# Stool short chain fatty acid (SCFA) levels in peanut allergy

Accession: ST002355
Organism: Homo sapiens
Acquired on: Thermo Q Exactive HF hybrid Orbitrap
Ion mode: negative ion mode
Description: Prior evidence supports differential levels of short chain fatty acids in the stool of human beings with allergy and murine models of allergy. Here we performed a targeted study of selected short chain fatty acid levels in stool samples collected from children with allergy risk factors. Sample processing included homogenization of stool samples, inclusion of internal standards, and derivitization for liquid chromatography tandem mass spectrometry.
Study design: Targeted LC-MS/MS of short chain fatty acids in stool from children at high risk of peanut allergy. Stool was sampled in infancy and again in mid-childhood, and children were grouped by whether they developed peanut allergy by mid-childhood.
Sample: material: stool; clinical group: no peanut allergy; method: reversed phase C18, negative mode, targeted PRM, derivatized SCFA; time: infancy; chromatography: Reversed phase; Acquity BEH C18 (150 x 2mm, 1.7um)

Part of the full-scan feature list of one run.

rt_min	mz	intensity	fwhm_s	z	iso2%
8.45	150.946	8.0e3	50	-	-
8.45	377.045	5.8e3	7	-	-
8.45	238.047	1.2e4	7	-	-
8.46	388.171	2.3e4	4	-	-
8.46	228.903	8.2e3	24	-	-
8.46	155.931	6.6e3	10	-	-
8.46	305.918	5.5e3	4	-	-
8.46	236.759	5.5e3	3	-	-
8.46	208.072	9.0e3	24	-	-
8.46	228.964	7.4e3	19	-	-
8.46	228.908	5.9e3	5	-	-
8.46	220.984	5.6e3	7	-	-
8.46	324.859	8.1e3	22	-	-
8.46	351.029	5.8e3	4	-	-
8.47	306.073	2.7e4	3	-	-
8.47	318.875	6.9e3	2	-	-
8.47	491.028	6.3e3	2	-	-
8.47	418.035	2.1e4	3	-	-
8.47	414.092	1.7e4	3	-	-
8.47	435.972	8.7e3	2	-	-
8.47	252.994	6.4e3	6	-	-
8.47	355.004	5.9e3	6	-	-
8.47	398.988	5.8e3	2	-	-
8.47	213.873	5.5e3	3	-	-
8.48	368.087	2.7e4	3	-	-
8.48	433.975	8.2e3	3	-	-
8.48	396.990	7.7e3	2	-	-
8.49	234.052	1.6e4	3	-	-
8.49	280.094	1.6e4	3	-	-
8.49	446.030	8.5e3	2	-	-
8.49	209.919	7.2e3	5	-	-
8.49	168.030	6.3e3	2	-	-
8.49	207.878	8.0e3	7	-	-
8.49	314.851	7.8e3	4	-	-
8.50	310.160	2.2e4	3	-	-
8.50	320.891	1.0e4	60	-	-
8.50	227.031	7.4e3	7	-	-
8.50	222.899	5.7e3	8	-	-
8.50	235.861	2.1e4	8	-	-
8.50	308.145	6.2e3	2	-	-
8.51	174.997	1.0e4	11	-	-
8.51	186.888	6.8e3	2	-	-
8.51	345.018	6.5e3	13	-	-
8.51	265.108	7.7e3	8	-	-
8.51	295.021	7.3e3	20	-	-
8.51	415.022	6.2e3	2	-	-
8.52	257.026	1.4e4	60	-	-
8.52	292.011	8.5e3	27	-	-
8.52	367.020	6.8e3	8	-	-
8.52	377.008	6.1e3	2	-	-
8.52	153.016	5.7e3	6	-	-
8.52	185.006	5.6e3	3	-	-
8.52	293.026	5.5e3	4	-	-
8.53	293.885	1.4e4	59	-	-
8.53	362.941	6.1e3	21	-	-
8.53	225.916	6.0e3	3	-	-
8.53	252.115	1.8e4	3	-	-
8.53	170.987	1.0e4	2	-	-
8.53	242.986	7.3e3	12	-	-
8.53	261.893	6.8e3	7	-	-
8.53	429.860	6.2e3	10	-	-
8.54	265.911	1.9e4	62	-	-
8.54	298.121	1.4e4	3	-	-
8.54	294.110	1.2e4	3	-	-
8.54	201.054	6.3e3	3	-	-
8.54	339.909	6.1e3	6	-	-
8.54	262.976	5.8e3	6	-	-
8.54	185.027	5.6e3	3	-	-
8.54	314.874	7.0e3	6	-	-
8.54	155.931	6.0e3	2	-	-
8.55	275.906	7.6e3	27	-	-
8.56	186.888	7.6e3	7	-	-
8.56	352.873	6.6e3	7	-	-
8.56	213.113	5.6e3	4	-	-
8.56	423.009	5.6e3	5	-	-
8.56	259.816	1.3e4	27	-	-
8.56	278.990	8.4e3	23	-	-
8.56	184.895	5.8e3	7	-	-
8.56	424.819	5.6e3	2	-	-
8.56	154.927	5.9e3	4	-	-
8.57	297.017	8.9e3	19	-	-
8.57	194.905	7.3e3	19	-	-
8.57	298.888	6.1e3	3	-	-
8.57	235.991	2.0e4	10	-	-
8.58	349.938	2.4e4	66	-	-
8.58	168.836	1.1e4	25	-	-
8.58	164.928	7.6e3	3	-	-
8.58	207.984	6.8e3	8	-	-
8.58	481.014	6.0e3	7	-	-
8.58	317.831	5.9e3	5	-	-
8.58	223.902	1.4e4	62	-	-
8.58	235.004	7.8e3	55	-	-
8.58	325.013	6.4e3	2	-	-
8.58	164.897	6.1e3	2	-	-
8.59	172.830	9.2e3	22	-	-
8.59	302.899	8.5e3	57	-	-
8.59	463.123	7.7e3	2	-	-
8.59	380.238	6.8e3	5	-	-
8.59	310.997	6.4e3	16	-	-
8.59	320.982	5.9e3	9	-	-
8.59	181.011	5.9e3	5	-	-
8.59	314.991	5.8e3	2	-	-
8.59	235.851	5.6e3	8	-	-
8.59	209.085	1.9e4	3	-	-
8.59	247.084	9.4e3	2	-	-
8.60	231.009	8.1e3	13	-	-
8.60	181.010	7.3e3	18	-	-
8.60	255.010	8.5e3	2	-	-
8.60	333.939	7.4e3	19	-	-
8.60	222.911	6.1e3	2	-	-
8.60	333.038	7.8e3	24	-	-
8.60	433.872	7.7e3	14	-	-
8.61	199.805	1.5e4	25	-	-
8.61	301.032	9.5e3	59	-	-
8.61	171.066	6.2e3	8	-	-
8.62	256.890	7.5e3	2	-	-
8.62	329.043	6.6e3	12	-	-
8.62	356.024	5.7e3	2	-	-
8.62	423.009	6.4e3	3	-	-
8.62	259.856	6.4e3	22	-	-
8.63	223.918	8.6e3	5	-	-
8.63	293.026	8.0e3	3	-	-
8.63	214.048	6.2e3	2	-	-
8.63	249.016	6.2e3	3	-	-
8.63	236.759	1.5e4	7	-	-
8.63	441.021	6.2e3	3	-	-
8.64	388.248	8.8e3	4	-	-
8.64	385.032	6.1e3	2	-	-
8.64	180.923	1.4e4	8	-	-
8.64	257.002	8.9e3	52	-	-
8.64	174.997	8.7e3	2	-	-
8.64	228.909	8.1e3	6	-	-
8.64	317.043	7.9e3	13	-	-
8.64	409.014	7.6e3	2	-	-
8.64	212.998	6.8e3	18	-	-
8.64	295.041	6.1e3	3	-	-
8.64	202.997	5.7e3	3	-	-
8.65	447.062	1.7e4	3	-	-
8.65	223.201	1.2e4	3	-	-
8.65	424.080	1.1e4	3	-	-
8.65	170.987	1.1e4	7	-	-
8.65	494.026	1.1e4	3	-	-
8.65	493.068	1.1e4	3	-	-
8.65	158.892	9.2e3	9	-	-
8.65	352.988	8.9e3	11	-	-
8.65	183.007	8.7e3	4	-	-
8.65	200.919	8.2e3	8	-	-
8.65	217.029	8.0e3	19	-	-
8.65	485.074	3.1e4	4	1	-
8.65	489.000	2.1e4	3	-	-
8.65	489.031	1.6e4	3	-	-
8.65	302.991	1.3e4	26	-	-
8.65	193.926	9.8e3	47	-	-
8.65	481.042	7.3e3	2	-	-
8.65	272.997	5.6e3	3	-	-
8.66	472.084	1.2e4	3	-	-
8.66	190.993	1.2e4	4	-	-
8.66	487.992	1.1e4	4	-	-
8.66	234.158	8.7e3	39	-	-
8.66	162.998	7.4e3	2	-	-
8.66	491.027	7.3e3	2	-	-
8.66	427.006	7.1e3	2	-	-
8.66	437.007	5.8e3	4	-	-
8.66	485.084	2.2e4	2	-	-
8.66	487.032	1.1e4	3	-	-
8.66	324.017	8.7e3	39	-	-
8.66	388.242	8.1e3	1	-	-
8.66	355.117	7.3e3	2	-	-
8.66	405.001	7.1e3	4	-	-
8.66	451.023	5.6e3	2	-	-
8.66	217.013	5.6e3	4	-	-
8.66	346.137	1.1e4	3	-	-
8.66	220.984	6.1e3	2	-	-
8.66	195.005	6.1e3	5	-	-
8.67	164.928	1.3e4	2	-	-
8.67	495.034	9.8e3	3	-	-
8.67	166.907	9.0e3	8	-	-
8.67	411.010	8.1e3	18	-	-
8.67	183.007	8.1e3	12	-	-
8.67	255.006	8.0e3	19	-	-
8.67	377.045	7.6e3	13	-	-
8.67	180.813	7.5e3	4	-	-
8.67	471.068	6.5e3	2	-	-
8.67	288.937	6.1e3	2	-	-
8.67	226.900	1.0e4	4	-	-
8.67	343.023	9.1e3	27	-	-
8.67	216.013	6.5e3	3	-	-
8.68	155.873	9.7e3	59	-	-
8.68	170.987	8.1e3	1	-	-
8.68	207.878	7.6e3	9	-	-
8.68	391.024	6.4e3	3	-	-
8.68	214.048	5.7e3	4	-	-
8.68	241.132	7.7e3	2	-	-
8.68	181.010	7.1e3	2	-	-
8.68	209.919	6.6e3	4	-	-
8.68	157.050	5.6e3	2	-	-
8.69	221.921	2.3e4	6	-	-
8.69	346.998	9.3e3	35	-	-
8.69	459.048	6.3e3	4	-	-
8.69	219.045	1.9e4	52	-	-
